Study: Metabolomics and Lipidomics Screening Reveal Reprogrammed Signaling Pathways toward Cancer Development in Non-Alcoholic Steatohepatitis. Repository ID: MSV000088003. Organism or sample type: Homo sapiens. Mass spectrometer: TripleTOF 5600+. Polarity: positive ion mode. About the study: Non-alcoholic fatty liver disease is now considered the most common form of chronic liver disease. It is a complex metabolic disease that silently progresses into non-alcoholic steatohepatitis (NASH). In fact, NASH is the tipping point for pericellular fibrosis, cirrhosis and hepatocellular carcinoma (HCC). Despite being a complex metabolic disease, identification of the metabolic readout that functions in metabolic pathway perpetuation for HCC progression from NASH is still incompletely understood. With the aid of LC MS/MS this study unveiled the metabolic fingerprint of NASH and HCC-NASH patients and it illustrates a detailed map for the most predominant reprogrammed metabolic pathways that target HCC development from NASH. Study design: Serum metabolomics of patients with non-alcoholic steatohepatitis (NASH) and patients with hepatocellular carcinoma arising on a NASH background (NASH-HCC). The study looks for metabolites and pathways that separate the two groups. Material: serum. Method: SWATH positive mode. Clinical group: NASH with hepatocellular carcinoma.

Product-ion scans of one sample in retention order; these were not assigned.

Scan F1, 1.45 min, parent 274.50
203.0520 | 1000
80.9463 | 960
82.9435 | 284
104.9911 | 208
204.0569 | 178
225.0344 | 167
149.0233 | 163
90.9751 | 156
165.0133 | 140
216.9233 | 136
221.0177 | 114
135.0013 | 108
191.0402 | 96
205.0623 | 95
96.9204 | 92
206.8946 | 90
214.0055 | 88
138.9055 | 80
164.0292 | 70
158.9650 | 64
226.9524 | 61
196.8656 | 60
140.9022 | 59
208.8906 | 55
219.0845 | 55
198.8608 | 55
134.0188 | 52
258.1114 | 48
116.9908 | 48
150.0152 | 45
98.9179 | 42
218.9208 | 42

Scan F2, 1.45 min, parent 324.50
203.0516 | 1000
80.9464 | 493
216.9222 | 278
191.0409 | 253
82.9437 | 175
206.8935 | 131
90.9752 | 130
204.0547 | 127
301.1403 | 126
138.9045 | 120
158.9640 | 104
218.9195 | 98
280.0918 | 95
96.9204 | 84
198.8616 | 83
208.8904 | 83
134.0174 | 83
164.0289 | 82
196.8642 | 78
140.9018 | 77
205.0603 | 72
172.9785 | 71
150.0134 | 53
162.9517 | 52
256.8200 | 49
191.0738 | 48
221.0181 | 46
214.0053 | 45
104.9920 | 45

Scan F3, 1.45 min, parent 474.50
216.9231 | 1000
256.8215 | 567
191.0417 | 503
80.9472 | 402
206.8943 | 384
198.8617 | 357
218.9208 | 355
196.8657 | 353
226.9527 | 352
254.8254 | 312
314.7809 | 282
208.8917 | 249
258.8192 | 247
203.0535 | 221
316.7778 | 189
219.0828 | 186
232.8974 | 179
467.1027 | 176
82.9444 | 163
280.0942 | 153
158.9644 | 141
312.7854 | 138
90.9766 | 134
264.8526 | 131
266.8491 | 130
96.9221 | 129
372.7396 | 126
138.9069 | 125
164.0295 | 119
222.8701 | 105
200.8584 | 104
306.9641 | 104
220.0664 | 102
134.0187 | 99
352.8979 | 99
374.7349 | 96

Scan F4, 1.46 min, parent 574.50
216.9228 | 1000
256.8197 | 916
254.8233 | 672
191.0407 | 643
258.8167 | 491
206.8945 | 484
196.8656 | 365
198.8616 | 361
372.7373 | 358
392.7938 | 357
382.7654 | 349
266.8491 | 346
208.8902 | 343
374.7375 | 342
226.9523 | 336
218.9201 | 313
264.8522 | 293
280.0932 | 279
203.0519 | 275
390.7978 | 261
400.8249 | 241
271.9637 | 236
219.0824 | 216
380.7687 | 212
80.9466 | 211
394.7913 | 209
402.8229 | 206
450.7529 | 203
370.7412 | 200
232.8965 | 197
440.7253 | 174
220.0683 | 174
384.7643 | 173
452.7488 | 164
432.6938 | 159
324.8062 | 156

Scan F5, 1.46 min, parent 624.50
216.9242 | 1000
256.8224 | 952
254.8259 | 761
191.0412 | 633
226.9534 | 462
258.8188 | 458
203.0526 | 431
430.6977 | 429
432.6934 | 420
382.7680 | 397
206.8951 | 377
372.7406 | 343
280.0939 | 342
266.8498 | 326
490.6541 | 320
218.9205 | 318
219.0844 | 309
392.7932 | 307
208.8909 | 300
198.8618 | 294
374.7353 | 273
196.8649 | 271
390.8003 | 265
488.6574 | 265
264.8531 | 254
440.7253 | 245
232.8988 | 243
400.8245 | 237
384.7635 | 230
442.7201 | 229
380.7711 | 226
434.6903 | 224
615.1403 | 223
314.7799 | 221
271.9666 | 217
370.7390 | 209

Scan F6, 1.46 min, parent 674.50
216.9224 | 1000
191.0411 | 754
203.0533 | 727
256.8215 | 727
254.8237 | 557
226.9519 | 480
488.6544 | 400
372.7366 | 395
258.8190 | 393
490.6553 | 365
392.7936 | 361
206.8940 | 346
218.9203 | 344
430.6975 | 338
432.6927 | 332
266.8501 | 318
402.8246 | 311
382.7651 | 304
232.8976 | 295
664.7420 | 295
374.7354 | 293
390.7985 | 285
400.8268 | 278
498.6880 | 271
280.0897 | 268
264.8524 | 254
219.0829 | 252
198.8611 | 251
550.6041 | 248
658.7106 | 236
528.7695 | 229
306.9590 | 223
656.7080 | 218
654.7222 | 216
410.8575 | 212
500.6777 | 211

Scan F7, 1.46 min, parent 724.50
203.0530 | 1000
216.9225 | 833
191.0411 | 414
226.9516 | 389
256.8207 | 333
280.0916 | 296
714.6664 | 287
254.8245 | 281
432.6946 | 280
218.9213 | 279
430.6922 | 275
550.6083 | 274
402.8255 | 267
392.7976 | 265
722.6976 | 265
712.6719 | 262
219.0278 | 255
400.8246 | 249
372.7362 | 236
206.8940 | 234
546.6154 | 229
219.0822 | 228
382.7653 | 217
704.6483 | 215
266.8494 | 215
702.6490 | 211
518.7369 | 209
578.6979 | 206
232.8982 | 204
264.8514 | 201
383.1162 | 199
548.6086 | 192
602.7313 | 187
596.7575 | 184
556.6407 | 183
394.7945 | 183

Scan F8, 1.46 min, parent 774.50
203.0525 | 1000
216.9218 | 675
606.5706 | 662
664.5314 | 653
430.6955 | 600
608.5637 | 574
548.6089 | 543
724.4833 | 532
666.5214 | 528
488.6563 | 505
722.4816 | 489
490.6505 | 479
191.0400 | 469
770.6234 | 468
546.6132 | 456
550.6078 | 449
256.8191 | 447
668.5194 | 438
432.6949 | 430
604.5727 | 411
372.7383 | 410
772.6316 | 401
610.5599 | 387
720.4828 | 383
762.6013 | 383
226.9507 | 379
662.5262 | 379
726.4759 | 371
760.6024 | 347
374.7361 | 322
754.5742 | 322
392.7932 | 322
764.5958 | 312
752.5782 | 303
434.6884 | 295
644.6918 | 283

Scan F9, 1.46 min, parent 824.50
203.0515 | 1000
216.9223 | 427
782.4469 | 416
780.4452 | 403
666.5219 | 392
804.4641 | 358
664.5232 | 354
784.4382 | 335
383.1139 | 315
810.5302 | 305
191.0391 | 301
812.5104 | 296
816.4890 | 294
814.5013 | 290
626.6281 | 273
820.5417 | 258
219.0247 | 246
802.4913 | 228
490.6514 | 215
662.5331 | 214
778.4482 | 210
822.5469 | 210
226.9510 | 208
432.6906 | 205
786.4421 | 203
280.0908 | 202
788.4396 | 199
550.6033 | 191
808.5035 | 191
800.4069 | 188
806.4495 | 186
500.6776 | 182
702.6389 | 181
802.4311 | 178
818.5578 | 176
790.4498 | 172

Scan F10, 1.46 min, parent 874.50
203.0528 | 1000
782.4485 | 579
780.4462 | 448
800.4917 | 424
784.4399 | 417
383.1197 | 395
796.4362 | 366
216.9230 | 360
810.5312 | 299
802.4903 | 297
191.0401 | 288
804.4912 | 284
792.4705 | 266
692.6089 | 264
820.5560 | 258
680.5126 | 257
790.4669 | 250
694.6104 | 247
226.9514 | 243
676.5569 | 242
686.5848 | 241
858.6725 | 240
678.5245 | 237
856.6120 | 237
812.5368 | 234
778.4432 | 232
674.5548 | 231
219.0271 | 229
863.5630 | 227
832.5905 | 221
854.6179 | 218
714.6752 | 214
702.6511 | 210
798.4167 | 207
280.0917 | 204
682.5861 | 203

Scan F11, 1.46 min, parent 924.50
203.0523 | 1000
784.4459 | 552
906.5848 | 546
802.5009 | 519
798.4189 | 501
908.5663 | 500
782.4388 | 495
792.4688 | 490
794.4538 | 474
808.5084 | 467
806.4659 | 453
796.4246 | 450
383.1154 | 449
804.4761 | 429
786.4302 | 427
790.4692 | 422
812.5193 | 417
810.5315 | 404
788.4514 | 395
914.5608 | 392
780.4425 | 389
800.4824 | 381
904.5420 | 350
216.9225 | 344
910.5875 | 328
912.5884 | 308
920.6254 | 296
191.0402 | 291
814.5027 | 291
918.6368 | 285
902.5493 | 281
900.5804 | 281
922.5991 | 269
226.9520 | 261
724.4924 | 245
219.0259 | 240

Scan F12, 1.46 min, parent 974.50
782.4391 | 1000
780.4457 | 906
203.0535 | 897
784.4401 | 888
798.4265 | 757
786.4408 | 704
796.4266 | 644
802.4544 | 643
383.1180 | 581
954.5272 | 557
800.4286 | 551
790.4714 | 547
788.4608 | 533
794.4491 | 507
792.4543 | 472
966.5721 | 465
958.3120 | 435
958.5197 | 408
956.3250 | 408
804.4858 | 400
964.5748 | 373
956.5330 | 372
778.4463 | 369
191.0407 | 364
846.6113 | 362
216.9221 | 359
962.5330 | 358
826.5331 | 352
816.4846 | 327
970.5324 | 311
806.4622 | 310
966.3348 | 307
800.4927 | 299
972.3009 | 297
830.5859 | 286
968.3400 | 286

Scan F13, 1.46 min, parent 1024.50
782.4412 | 1000
780.4479 | 895
784.4366 | 849
1016.4892 | 600
1008.4578 | 559
203.0504 | 549
798.4175 | 540
1012.4587 | 516
1014.4935 | 508
786.4337 | 500
1004.4686 | 493
796.4259 | 484
778.4465 | 482
1022.4836 | 433
800.4011 | 396
788.4551 | 392
890.5251 | 391
794.4415 | 387
892.5403 | 374
1006.4727 | 346
1020.4385 | 338
888.5484 | 337
790.4638 | 334
894.5139 | 307
818.5223 | 276
1002.4650 | 263
792.4613 | 262
824.5244 | 261
191.0382 | 260
1018.2781 | 255
812.5129 | 253
802.4001 | 247
216.9220 | 246
1014.2720 | 236
1016.2690 | 236
820.5620 | 228

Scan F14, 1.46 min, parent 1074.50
203.0529 | 1000
1070.4136 | 977
1064.4154 | 963
1072.4319 | 906
782.4489 | 857
780.4413 | 842
1062.4008 | 730
1066.4105 | 678
784.4348 | 644
802.4933 | 562
1068.4106 | 559
786.4482 | 554
778.4463 | 523
810.5347 | 518
1060.4137 | 505
804.4774 | 493
1052.3879 | 490
1054.4012 | 480
792.4690 | 480
383.1164 | 473
814.5219 | 440
1056.3783 | 439
808.5145 | 436
1058.3848 | 433
790.4701 | 399
806.4755 | 385
191.0408 | 381
800.4926 | 376
788.4679 | 376
798.4213 | 375
800.4205 | 361
280.0910 | 344
892.5518 | 324
890.5634 | 323
219.0257 | 308
896.5543 | 307

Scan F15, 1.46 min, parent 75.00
59.0586 | 1000
61.0388 | 438
58.0639 | 223
60.0604 | 182
69.0447 | 43

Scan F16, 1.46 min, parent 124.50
118.0845 | 1000
58.0639 | 907
59.0709 | 484
104.1056 | 329
60.0792 | 257
80.9469 | 202
84.0436 | 160
119.0882 | 150
61.0390 | 96
56.0484 | 89
70.0636 | 89
84.0796 | 65
90.9747 | 62
83.0583 | 57
83.0204 | 42

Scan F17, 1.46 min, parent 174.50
162.1122 | 1000
118.0857 | 947
80.9473 | 339
103.0385 | 319
70.0649 | 314
84.0804 | 292
85.0277 | 279
143.1176 | 256
60.0803 | 249
130.0868 | 243
59.0667 | 187
163.1165 | 186
90.9766 | 139
58.0652 | 125
102.0903 | 119
82.9443 | 116
110.0710 | 91
116.0711 | 89
145.0482 | 83
158.0916 | 65
57.0327 | 65
119.0876 | 57
163.0619 | 57
127.0377 | 52
69.0330 | 44
151.0485 | 42
171.0989 | 42

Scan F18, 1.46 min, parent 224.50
203.0513 | 1000
80.9470 | 452
204.0562 | 320
205.0657 | 270
90.9765 | 223
82.9445 | 191
191.0388 | 158
104.9927 | 83
158.9630 | 77
96.9216 | 67
164.0275 | 62
210.1208 | 47
205.1596 | 44
61.0390 | 44
214.0054 | 43

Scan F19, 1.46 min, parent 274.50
203.0518 | 1000
80.9467 | 971
82.9438 | 312
204.0564 | 260
104.9908 | 228
149.0227 | 174
225.0338 | 168
216.9220 | 146
165.0139 | 144
90.9757 | 143
221.0186 | 116
135.0026 | 110
214.0068 | 100
205.0647 | 97
206.8931 | 95
191.0394 | 94
96.9210 | 82
138.9062 | 70
198.8615 | 59
219.0834 | 58
226.9499 | 57
196.8633 | 57
140.9029 | 56
208.8872 | 56
164.0287 | 54
232.1029 | 50
158.9647 | 50
218.9203 | 48
150.0154 | 44
116.9911 | 42

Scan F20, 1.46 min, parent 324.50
203.0530 | 1000
80.9476 | 567
216.9226 | 315
191.0412 | 304
82.9449 | 203
204.0560 | 156
206.8948 | 129
90.9770 | 117
138.9062 | 115
218.9196 | 114
198.8630 | 99
196.8652 | 98
134.0183 | 94
280.0926 | 94
301.1402 | 90
140.9024 | 85
205.0637 | 85
208.8905 | 84
96.9215 | 81
164.0309 | 80
158.9636 | 74
219.0831 | 68
256.8204 | 66
214.0067 | 61
172.9798 | 58
221.0200 | 54
150.0120 | 47
200.8581 | 44
254.8242 | 44
162.9510 | 43
220.0701 | 43
271.9634 | 42
104.9925 | 40

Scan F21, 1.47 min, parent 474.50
216.9225 | 1000
191.0410 | 465
256.8207 | 443
196.8653 | 374
198.8623 | 374
218.9198 | 370
254.8244 | 368
206.8941 | 361
80.9476 | 358
226.9517 | 327
314.7791 | 302
203.0522 | 272
258.8185 | 242
208.8911 | 227
312.7834 | 209
280.0917 | 186
316.7754 | 180
232.8979 | 177
467.1027 | 152
158.9639 | 147
266.8489 | 146
219.0838 | 145
164.0294 | 144
82.9451 | 132
264.8535 | 122
200.8587 | 119
274.8827 | 109
306.9618 | 107
96.9218 | 106
220.0655 | 102
372.7376 | 101
138.9059 | 100
134.0184 | 98
222.8693 | 97
342.8699 | 91
90.9764 | 88

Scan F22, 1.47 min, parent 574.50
216.9221 | 1000
256.8193 | 904
191.0393 | 670
254.8227 | 620
206.8938 | 526
198.8613 | 454
258.8164 | 434
196.8630 | 431
208.8906 | 385
203.0520 | 368
372.7396 | 368
280.0903 | 338
218.9190 | 336
374.7337 | 330
226.9509 | 321
382.7651 | 298
264.8509 | 296
392.7950 | 290
266.8477 | 269
271.9655 | 248
219.0823 | 243
80.9464 | 235
220.0632 | 229
232.8952 | 228
384.7635 | 211
380.7674 | 209
394.7900 | 196
450.7513 | 193
402.8242 | 190
370.7395 | 184
272.7926 | 184
232.1037 | 182
200.8578 | 180
376.7306 | 176
390.7953 | 172
164.0288 | 159

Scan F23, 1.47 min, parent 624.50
256.8228 | 1000
216.9243 | 781
191.0414 | 635
254.8261 | 630
258.8200 | 491
203.0532 | 455
432.6976 | 439
430.6982 | 400
206.8953 | 377
198.8618 | 361
280.0936 | 351
372.7415 | 335
196.8658 | 334
226.9526 | 330
490.6528 | 304
219.0844 | 295
264.8554 | 273
434.6902 | 271
382.7690 | 268
218.9218 | 266
374.7363 | 261
266.8503 | 256
428.7021 | 253
392.7942 | 246
440.7248 | 239
314.7827 | 232
208.8922 | 225
390.7962 | 217
380.7713 | 208
232.8998 | 204
488.6514 | 202
370.7410 | 195
508.7164 | 186
615.1441 | 185
316.7773 | 183
220.0690 | 179

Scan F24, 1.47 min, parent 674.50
203.0530 | 1000
216.9222 | 954
256.8201 | 831
191.0409 | 823
254.8239 | 668
258.8175 | 432
226.9519 | 429
488.6545 | 406
372.7386 | 391
280.0905 | 380
206.8931 | 365
374.7336 | 321
382.7623 | 319
196.8656 | 306
219.0814 | 283
410.8554 | 282
218.9190 | 276
264.8522 | 273
314.7770 | 272
392.7966 | 271
432.6947 | 271
232.8962 | 269
498.6808 | 266
400.8220 | 262
198.8614 | 245
430.6949 | 239
402.8262 | 237
266.8499 | 236
220.0695 | 230
500.6746 | 229
219.0272 | 225
390.8000 | 222
306.9607 | 216
394.7926 | 208
384.7636 | 208
542.7772 | 202

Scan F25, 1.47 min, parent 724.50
203.0524 | 1000
216.9226 | 472
191.0399 | 311
383.1170 | 283
226.9499 | 251
548.6086 | 240
256.8203 | 212
546.6132 | 193
219.0259 | 192
280.0922 | 181
704.6381 | 176
430.6962 | 173
402.8237 | 168
714.6697 | 165
392.7964 | 164
432.6959 | 163
550.6022 | 158
400.8285 | 152
219.0827 | 144
712.6744 | 144
720.6924 | 141
374.7328 | 139
702.6494 | 138
382.7679 | 136
596.7560 | 134
722.7048 | 134
566.6696 | 133
556.6464 | 132
710.6679 | 131
578.6989 | 128
576.7012 | 127
258.8165 | 125
206.8950 | 124
410.8557 | 123
218.9196 | 122
586.7252 | 119

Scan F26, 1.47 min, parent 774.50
203.0517 | 1000
606.5716 | 413
608.5658 | 384
664.5234 | 353
216.9224 | 344
383.1162 | 341
666.5229 | 333
604.5692 | 323
432.6932 | 313
430.6954 | 309
548.6122 | 308
724.4847 | 300
490.6511 | 298
546.6105 | 298
488.6544 | 290
722.4882 | 250
191.0395 | 240
550.6074 | 236
662.5298 | 227
256.8199 | 224
610.5658 | 215
226.9518 | 214
668.5215 | 205
762.5972 | 194
219.0257 | 188
392.7952 | 177
720.4848 | 175
280.0909 | 173
772.6212 | 171
752.5733 | 167
434.6872 | 160
760.6030 | 159
726.4818 | 157
680.5041 | 153
254.8236 | 152
754.5678 | 152

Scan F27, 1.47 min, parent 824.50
203.0519 | 1000
782.4408 | 560
802.4844 | 518
780.4468 | 439
784.4413 | 401
666.5195 | 397
216.9212 | 394
191.0401 | 365
664.5297 | 358
383.1131 | 333
812.5296 | 331
800.4498 | 325
626.6167 | 315
808.5214 | 291
810.5256 | 285
778.4446 | 261
806.4666 | 252
548.6103 | 241
804.4811 | 241
818.5517 | 239
490.6570 | 233
820.5579 | 228
662.5336 | 228
280.0895 | 219
822.5586 | 215
814.5092 | 212
430.6955 | 211
226.9497 | 209
668.5214 | 200
634.6588 | 198
644.6861 | 197
432.6912 | 195
219.0256 | 194
636.6559 | 193
550.6006 | 187
608.5599 | 186

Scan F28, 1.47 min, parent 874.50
203.0532 | 1000
383.1168 | 468
800.4614 | 339
782.4445 | 325
780.4480 | 319
784.4374 | 231
216.9247 | 224
796.4308 | 200
778.4528 | 193
790.4636 | 188
191.0412 | 187
676.5477 | 185
692.6120 | 183
219.0258 | 180
690.5875 | 178
798.4296 | 174
794.4563 | 174
802.4850 | 167
672.5571 | 164
716.6598 | 161
684.5893 | 159
812.5323 | 158
856.5952 | 152
820.5665 | 150
696.6030 | 146
792.4764 | 141
752.5665 | 139
688.5687 | 137
806.4620 | 137
788.4538 | 137
714.6623 | 136
855.5602 | 130
706.6456 | 130
682.5859 | 130
492.6522 | 128
694.6119 | 126

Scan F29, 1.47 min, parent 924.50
203.0535 | 1000
784.4419 | 857
782.4437 | 790
794.4489 | 784
796.4301 | 743
786.4381 | 741
904.5627 | 695
798.4373 | 657
792.4783 | 592
790.4696 | 578
908.5801 | 573
800.4189 | 558
804.4822 | 554
780.4488 | 542
788.4619 | 538
383.1176 | 534
912.5611 | 528
902.5601 | 492
906.5234 | 475
802.4922 | 457
810.5330 | 452
812.5356 | 445
910.6011 | 439
918.5576 | 431
914.5530 | 430
800.5043 | 414
724.4843 | 409
191.0418 | 396
216.9222 | 379
778.4536 | 366
806.4653 | 363
814.5149 | 338
808.4558 | 324
722.4882 | 318
916.5607 | 312
726.4902 | 311

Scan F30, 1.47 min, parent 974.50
782.4437 | 1000
203.0530 | 975
780.4429 | 809
784.4439 | 741
798.4165 | 574
796.4366 | 536
794.4579 | 517
800.4255 | 475
956.3235 | 445
788.4532 | 432
786.4349 | 416
960.3160 | 398
958.3200 | 386
778.4485 | 385
383.1155 | 382
792.4746 | 372
790.4617 | 367
966.5778 | 350
191.0404 | 321
968.5480 | 320
958.5374 | 274
960.4828 | 255
952.5103 | 245
280.0926 | 244
970.5649 | 235
954.3237 | 228
802.4207 | 226
804.4664 | 223
216.9237 | 220
892.5433 | 217
970.2982 | 212
836.5466 | 210
956.5279 | 209
964.5749 | 207
857.5573 | 207
963.5854 | 206

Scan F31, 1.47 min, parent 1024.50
782.4390 | 1000
780.4402 | 806
784.4344 | 667
798.4180 | 582
778.4412 | 570
786.4378 | 559
203.0512 | 496
796.4278 | 443
1008.4387 | 440
800.4122 | 413
1014.4896 | 409
788.4424 | 382
1006.4702 | 375
794.4342 | 370
1004.4535 | 360
892.5292 | 321
1020.4921 | 320
890.5396 | 312
191.0386 | 291
1016.4855 | 286
806.4558 | 282
383.1122 | 281
1010.4639 | 268
808.4808 | 267
1018.4819 | 266
1022.5143 | 259
790.4570 | 258
1016.2864 | 252
1020.2677 | 251
894.5333 | 248
1014.2663 | 232
1007.5009 | 231
792.4683 | 227
802.4148 | 225
898.5730 | 222
1012.4268 | 215

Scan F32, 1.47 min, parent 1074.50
782.4407 | 1000
780.4402 | 927
784.4420 | 774
1072.4548 | 747
203.0517 | 732
1064.4043 | 713
1068.4202 | 664
1052.4028 | 639
1062.4248 | 617
1066.4069 | 606
383.1156 | 586
1070.4325 | 583
802.4842 | 571
800.4890 | 554
798.4252 | 539
892.5373 | 521
786.4309 | 502
1054.3723 | 485
796.4200 | 474
191.0387 | 456
792.4600 | 432
806.4647 | 428
810.5201 | 423
778.4360 | 416
890.5403 | 415
1060.4213 | 401
790.4620 | 396
1056.3855 | 386
788.4632 | 371
812.5336 | 349
1061.4948 | 337
816.5079 | 336
888.5443 | 333
908.5275 | 333
804.4855 | 310
896.5756 | 310

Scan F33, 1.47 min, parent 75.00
59.0587 | 1000
61.0384 | 431
58.0642 | 303
60.0562 | 138
70.0627 | 62

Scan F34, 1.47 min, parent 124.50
58.0639 | 1000
118.0856 | 983
59.0711 | 514
104.1053 | 376
70.0645 | 369
60.0792 | 232
80.9469 | 214
84.0436 | 210
119.0891 | 129
61.0388 | 110
83.0207 | 107
56.0491 | 93
114.0651 | 85
83.0590 | 80
90.9755 | 71
84.0805 | 63
90.0534 | 57
116.0699 | 54
71.0628 | 46

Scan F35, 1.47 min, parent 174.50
118.0862 | 1000
162.1129 | 895
103.0385 | 429
70.0646 | 327
80.9473 | 299
84.0797 | 295
85.0276 | 295
60.0799 | 238
130.0891 | 238
143.1188 | 220
59.0635 | 207
163.1163 | 183
58.0649 | 119
82.9442 | 112
116.0715 | 106
90.9763 | 102
110.0709 | 91
145.0498 | 88
102.0902 | 79
119.0887 | 77
57.0328 | 68
163.0629 | 58
170.0934 | 52
127.0384 | 46
138.9075 | 42
69.0333 | 41

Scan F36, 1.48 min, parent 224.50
203.0511 | 1000
80.9465 | 487
205.0648 | 277
204.0557 | 269
90.9754 | 236
82.9435 | 223
191.0387 | 140
104.9906 | 96
96.9200 | 71
214.0064 | 64
205.1600 | 59
158.9624 | 51
61.0377 | 49
210.1205 | 48
134.0178 | 43

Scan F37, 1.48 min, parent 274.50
80.9476 | 1000
203.0528 | 970
82.9452 | 286
204.0571 | 234
104.9926 | 221
149.0231 | 190
225.0340 | 184
165.0133 | 164
90.9772 | 142
216.9225 | 127
221.0198 | 112
205.0646 | 102
96.9219 | 100
214.0070 | 99
160.0354 | 98
135.0025 | 93
191.0392 | 79
206.8927 | 77
138.9064 | 75
208.8916 | 62
198.8622 | 62
226.9520 | 61
196.8642 | 61
258.1086 | 53
134.0191 | 51
219.0831 | 51
164.0300 | 50
220.0666 | 47
140.9046 | 46
150.0166 | 45
116.9926 | 44
158.9637 | 43
232.1044 | 40

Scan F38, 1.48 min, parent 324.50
203.0517 | 1000
80.9465 | 509
191.0395 | 263
216.9218 | 235
82.9439 | 182
204.0565 | 144
90.9754 | 110
138.9047 | 105
206.8928 | 104
218.9194 | 99
301.1390 | 94
160.0332 | 87
140.9017 | 87
158.9634 | 86
134.0177 | 86
280.0935 | 84
196.8651 | 82
208.8902 | 82
205.0633 | 81
198.8600 | 75
164.0281 | 69
136.0466 | 69
96.9204 | 69
214.0056 | 68
221.0205 | 63
172.9781 | 60
191.0737 | 54
150.0128 | 52
256.8198 | 51
219.0802 | 48
104.9916 | 42

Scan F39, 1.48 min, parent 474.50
216.9213 | 1000
256.8198 | 595
191.0388 | 488
254.8217 | 435
196.8634 | 433
198.8610 | 428
80.9467 | 406
218.9189 | 375
226.9516 | 349
206.8926 | 319
314.7785 | 299
208.8892 | 264
258.8171 | 261
312.7805 | 244
316.7755 | 238
203.0516 | 237
219.0800 | 191
280.0903 | 173
232.8968 | 166
467.1007 | 154
158.9632 | 151
372.7373 | 151
82.9435 | 150
266.8484 | 140
200.8576 | 134
164.0287 | 134
160.0329 | 131
138.9046 | 124
392.7982 | 124
222.8675 | 122
90.9756 | 120
366.9117 | 118
134.0174 | 113
96.9208 | 112
220.0652 | 111
306.9631 | 101

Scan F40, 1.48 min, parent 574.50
216.9223 | 1000
256.8193 | 985
191.0396 | 718
206.8945 | 517
254.8230 | 495
258.8164 | 494
198.8615 | 437
280.0921 | 403
196.8653 | 375
264.8539 | 342
374.7365 | 338
226.9496 | 335
372.7381 | 334
392.7959 | 317
218.9188 | 311
266.8485 | 293
208.8899 | 292
382.7655 | 292
400.8283 | 282
219.0820 | 274
203.0532 | 272
440.7257 | 257
232.8971 | 248
390.7959 | 246
402.8211 | 239
80.9469 | 239
271.9638 | 228
220.0670 | 220
450.7563 | 201
460.7834 | 186
272.7945 | 185
434.6896 | 184
232.1048 | 179
384.7689 | 177
380.7711 | 172
164.0276 | 168
